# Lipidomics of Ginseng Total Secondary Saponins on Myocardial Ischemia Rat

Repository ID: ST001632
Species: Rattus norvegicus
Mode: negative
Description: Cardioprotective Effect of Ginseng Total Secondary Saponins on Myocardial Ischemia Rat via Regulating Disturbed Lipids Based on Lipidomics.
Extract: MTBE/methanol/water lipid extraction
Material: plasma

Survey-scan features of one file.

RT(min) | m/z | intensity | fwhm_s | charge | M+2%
13.06 | 792.614 | 2.4e4 | 5 | 1 | -
13.06 | 846.563 | 1.4e4 | 10 | 1 | -
13.08 | 817.644 | 1.0e5 | 5 | 1 | 10
13.08 | 894.660 | 3.7e4 | 6 | 1 | 15
13.08 | 802.561 | 2.1e4 | 9 | - | -
13.08 | 888.679 | 2.0e4 | 5 | 1 | -
13.09 | 868.644 | 9.8e4 | 6 | 1 | 12
13.09 | 869.676 | 4.7e4 | 6 | 1 | -
13.09 | 885.631 | 2.1e4 | 5 | 1 | 9
13.09 | 818.629 | 1.9e4 | 6 | 1 | 14
13.11 | 843.659 | 7.0e5 | 6 | 1 | 13
13.11 | 911.647 | 1.0e5 | 6 | 1 | 11
13.11 | 860.651 | 3.5e4 | 6 | 1 | 28
13.11 | 833.631 | 3.2e4 | 7 | 1 | 11
13.11 | 920.676 | 2.6e4 | 6 | 1 | -
13.11 | 421.830 | 2.4e4 | 6 | 2 | -
13.11 | 872.638 | 1.7e4 | 6 | 1 | -
13.11 | 901.618 | 1.7e4 | 6 | 1 | -
13.11 | 979.635 | 1.4e4 | 6 | 1 | -
13.15 | 872.684 | 3.5e4 | 4 | 1 | 13
13.16 | 834.623 | 3.4e5 | 5 | 1 | 12
13.16 | 902.610 | 4.5e4 | 5 | 1 | 15
13.16 | 806.608 | 2.1e4 | 5 | 1 | 16
13.16 | 851.614 | 1.8e4 | 6 | 1 | -
13.18 | 860.638 | 1.2e5 | 5 | 1 | 13
13.18 | 928.625 | 1.4e4 | 5 | - | -
13.20 | 780.592 | 7.4e4 | 5 | 1 | 9
13.20 | 936.670 | 3.7e4 | 4 | 1 | -
13.20 | 910.655 | 3.1e4 | 5 | 1 | -
13.20 | 728.561 | 2.6e4 | 5 | 1 | -
13.20 | 942.656 | 1.6e4 | 12 | - | -
13.22 | 925.663 | 2.5e5 | 11 | 1 | 15
13.22 | 850.646 | 1.5e4 | 12 | 1 | -
13.23 | 754.576 | 1.5e4 | 7 | 1 | -
13.25 | 857.675 | 5.6e6 | 8 | 1 | 13
13.25 | 428.838 | 1.7e5 | 7 | 2 | -
13.25 | 874.666 | 8.8e4 | 11 | 1 | 16
13.25 | 428.843 | 5.0e4 | 7 | 2 | -
13.25 | 896.688 | 2.6e4 | 11 | 1 | -
13.25 | 858.717 | 1.9e4 | 7 | 1 | -
13.26 | 831.660 | 9.5e5 | 6 | 1 | 14
13.26 | 847.647 | 1.1e5 | 11 | 1 | 30
13.26 | 912.671 | 2.8e4 | 7 | 1 | -
13.26 | 415.830 | 2.5e4 | 5 | - | -
13.26 | 941.637 | 2.2e4 | 11 | 1 | -
13.28 | 899.648 | 1.0e5 | 10 | 1 | 14
13.28 | 886.655 | 4.1e4 | 6 | 1 | 15
13.28 | 756.593 | 2.8e4 | 6 | 1 | -
13.28 | 821.632 | 2.3e4 | 9 | 1 | 24
13.29 | 883.691 | 4.1e4 | 6 | 1 | -
13.29 | 475.617 | 1.6e4 | 5 | 2 | -
13.29 | 990.246 | 1.3e4 | 5 | - | -
13.31 | 951.235 | 5.7e5 | 5 | 1 | 59
13.31 | 915.635 | 2.7e4 | 12 | 1 | 21
13.31 | 993.651 | 2.4e4 | 10 | 1 | -
13.33 | 854.673 | 5.6e4 | 6 | 1 | 18
13.33 | 690.605 | 5.5e4 | 5 | 1 | -
13.33 | 828.659 | 3.9e4 | 5 | 1 | -
13.33 | 664.589 | 1.5e4 | 6 | - | -
13.36 | 859.696 | 5.6e4 | 6 | 1 | 21
13.36 | 924.671 | 1.6e4 | 5 | - | -
13.38 | 806.608 | 2.6e4 | 6 | 1 | -
13.38 | 833.679 | 1.5e4 | 4 | 1 | 18
13.41 | 871.691 | 2.6e5 | 7 | 1 | 13
13.41 | 808.623 | 4.7e4 | 6 | 1 | -
13.41 | 877.702 | 3.3e4 | 6 | 1 | 14
13.41 | 939.678 | 2.7e4 | 8 | 1 | 15
13.41 | 896.675 | 2.2e4 | 6 | 1 | -
13.43 | 845.674 | 2.5e6 | 6 | 1 | 12
13.43 | 422.838 | 7.7e4 | 7 | 2 | -
13.43 | 900.670 | 2.8e4 | 5 | 1 | -
13.43 | 422.843 | 2.1e4 | 6 | 2 | -
13.43 | 890.694 | 2.0e4 | 6 | 1 | -
13.44 | 913.663 | 2.7e5 | 8 | 1 | 12
13.44 | 862.666 | 9.0e4 | 8 | 1 | 15
13.44 | 835.647 | 7.4e4 | 8 | 1 | 30
13.44 | 903.635 | 4.0e4 | 9 | 1 | 20
13.44 | 884.686 | 2.7e4 | 8 | 1 | -
13.44 | 981.652 | 2.6e4 | 9 | 1 | -
13.44 | 929.637 | 2.3e4 | 7 | 1 | -
13.44 | 930.656 | 1.7e4 | 9 | 1 | -
13.46 | 710.631 | 1.5e4 | 8 | 1 | -
13.46 | 684.615 | 1.4e4 | 7 | 1 | -
13.48 | 874.699 | 7.4e4 | 6 | 1 | 13
13.49 | 842.673 | 5.5e4 | 5 | 1 | 15
13.49 | 964.703 | 1.6e4 | 5 | 1 | -
13.51 | 938.686 | 4.1e4 | 6 | 1 | -
13.51 | 678.605 | 1.7e4 | 6 | 1 | -
13.51 | 853.578 | 1.5e4 | 16 | 1 | -
13.53 | 888.670 | 2.0e4 | 5 | 1 | -
13.57 | 917.651 | 3.1e4 | 11 | - | -
13.57 | 996.671 | 1.9e4 | 11 | 1 | -
13.57 | 944.672 | 1.7e4 | 11 | - | -
13.57 | 758.609 | 1.5e4 | 6 | 1 | -
13.58 | 914.686 | 3.3e4 | 5 | 1 | -
13.58 | 852.663 | 1.7e4 | 11 | - | -
13.60 | 927.679 | 3.3e5 | 9 | 1 | 15
13.60 | 429.845 | 1.3e5 | 7 | 2 | -
13.60 | 885.707 | 1.2e5 | 9 | 1 | 16
13.60 | 876.682 | 1.0e5 | 11 | 1 | 12
13.60 | 723.503 | 4.1e4 | 105 | 1 | -
13.60 | 429.851 | 3.6e4 | 8 | 1 | -
13.60 | 943.653 | 3.3e4 | 9 | 1 | -
13.61 | 859.690 | 4.2e6 | 8 | 1 | 13
13.61 | 698.631 | 2.8e4 | 7 | 1 | -
13.61 | 860.733 | 1.5e4 | 8 | 1 | -
13.63 | 692.620 | 2.6e5 | 6 | 1 | 11
13.63 | 898.702 | 3.7e4 | 10 | 1 | 17
13.63 | 731.632 | 2.3e4 | 6 | 1 | -
13.63 | 888.716 | 1.5e4 | 7 | 1 | -
13.65 | 849.663 | 1.2e5 | 11 | 1 | 30
13.65 | 666.605 | 9.5e4 | 6 | 1 | 11
13.65 | 995.667 | 3.1e4 | 11 | - | -
13.65 | 918.654 | 1.9e4 | 11 | - | -
13.65 | 683.595 | 1.6e4 | 6 | - | -
13.65 | 705.615 | 1.4e4 | 4 | - | -
13.66 | 760.608 | 2.0e4 | 7 | - | -
13.66 | 682.592 | 1.8e4 | 7 | - | -
13.66 | 924.678 | 1.7e4 | 4 | 1 | -
13.66 | 709.611 | 1.6e4 | 7 | 1 | -
13.68 | 856.689 | 1.6e5 | 5 | 1 | 15
13.69 | 1025.254 | 4.8e5 | 6 | 1 | 78
13.69 | 1043.245 | 1.8e4 | 5 | 1 | 40
13.69 | 512.627 | 1.7e4 | 5 | 2 | -
13.69 | 1042.245 | 1.4e4 | 6 | - | -
13.75 | 861.712 | 1.6e4 | 6 | 1 | 26
13.76 | 890.697 | 4.5e4 | 6 | 1 | 13
13.76 | 436.854 | 2.6e4 | 7 | 2 | -
13.78 | 873.706 | 8.6e5 | 7 | 1 | 12
13.78 | 941.695 | 1.0e5 | 7 | 1 | 16
13.78 | 712.646 | 9.8e4 | 6 | 1 | 9
13.78 | 863.678 | 5.3e4 | 6 | 1 | 27
13.78 | 714.478 | 2.3e4 | 47 | - | -
13.78 | 931.666 | 1.9e4 | 6 | 1 | 27
13.78 | 1009.683 | 1.7e4 | 7 | 1 | 24
13.82 | 680.620 | 2.6e5 | 5 | 1 | 9
13.82 | 748.608 | 3.4e4 | 5 | 1 | -
13.82 | 706.636 | 2.2e4 | 6 | 1 | -
13.82 | 670.592 | 2.1e4 | 6 | 1 | 39
13.82 | 719.631 | 1.5e4 | 5 | 1 | -
13.84 | 713.474 | 6.1e4 | 47 | - | -
13.84 | 697.611 | 2.8e4 | 6 | 1 | 11
13.84 | 715.471 | 2.1e4 | 45 | - | -
13.84 | 870.705 | 2.0e4 | 8 | 1 | 17
13.85 | 740.494 | 3.0e4 | 49 | - | -
13.85 | 853.578 | 1.3e4 | 53 | - | -
13.91 | 830.594 | 1.5e4 | 72 | - | -
13.93 | 802.562 | 1.9e4 | 76 | 1 | -
13.93 | 960.745 | 1.8e4 | 5 | 1 | -
13.93 | 741.497 | 1.3e4 | 48 | - | -
13.95 | 826.560 | 3.7e4 | 56 | 1 | 10
13.95 | 726.663 | 3.1e4 | 8 | 1 | 10
13.98 | 887.724 | 8.2e4 | 9 | 1 | 16
14.00 | 694.636 | 1.3e6 | 5 | 1 | 9
14.00 | 711.626 | 1.3e5 | 7 | 1 | 9
14.00 | 733.647 | 4.2e4 | 7 | 1 | 12
14.00 | 720.652 | 3.3e4 | 7 | 1 | 11
14.02 | 762.624 | 1.4e5 | 7 | 1 | 12
14.02 | 684.608 | 8.4e4 | 8 | 1 | 30
14.02 | 752.595 | 1.3e4 | 7 | 1 | 32
14.13 | 1099.275 | 1.8e5 | 8 | 1 | 90
14.13 | 1116.265 | 1.7e4 | 7 | 1 | 84
14.13 | 1167.264 | 1.5e4 | 5 | 1 | 84
14.15 | 696.652 | 1.4e4 | 9 | 1 | -
14.18 | 708.652 | 1.2e5 | 8 | 1 | 11
14.18 | 698.624 | 2.1e4 | 7 | 1 | 32
14.18 | 725.642 | 2.0e4 | 7 | 1 | -
14.18 | 776.640 | 1.5e4 | 8 | 1 | -
14.29 | 988.777 | 2.0e4 | 7 | 1 | 21
14.42 | 722.667 | 2.5e4 | 8 | 1 | 15
14.46 | 868.742 | 2.0e4 | 8 | 1 | 20
14.64 | 1173.294 | 6.1e4 | 8 | 1 | 89
14.66 | 868.741 | 1.4e4 | 8 | 1 | -
14.95 | 717.583 | 1.4e4 | 9 | 1 | 13
15.62 | 713.475 | 2.7e4 | 21 | 1 | 30
15.62 | 740.494 | 1.3e4 | 16 | - | -
15.90 | 978.853 | 3.9e4 | 10 | 1 | 23
15.93 | 952.836 | 1.6e4 | 9 | 1 | 25
16.15 | 978.853 | 3.4e4 | 10 | 1 | 26
16.20 | 952.836 | 1.4e4 | 9 | 1 | -
16.22 | 966.852 | 2.2e4 | 10 | 1 | 20
16.53 | 966.852 | 1.5e4 | 10 | 1 | 22
16.55 | 980.868 | 7.2e4 | 11 | 1 | 21
16.86 | 980.868 | 5.3e4 | 11 | 1 | 23
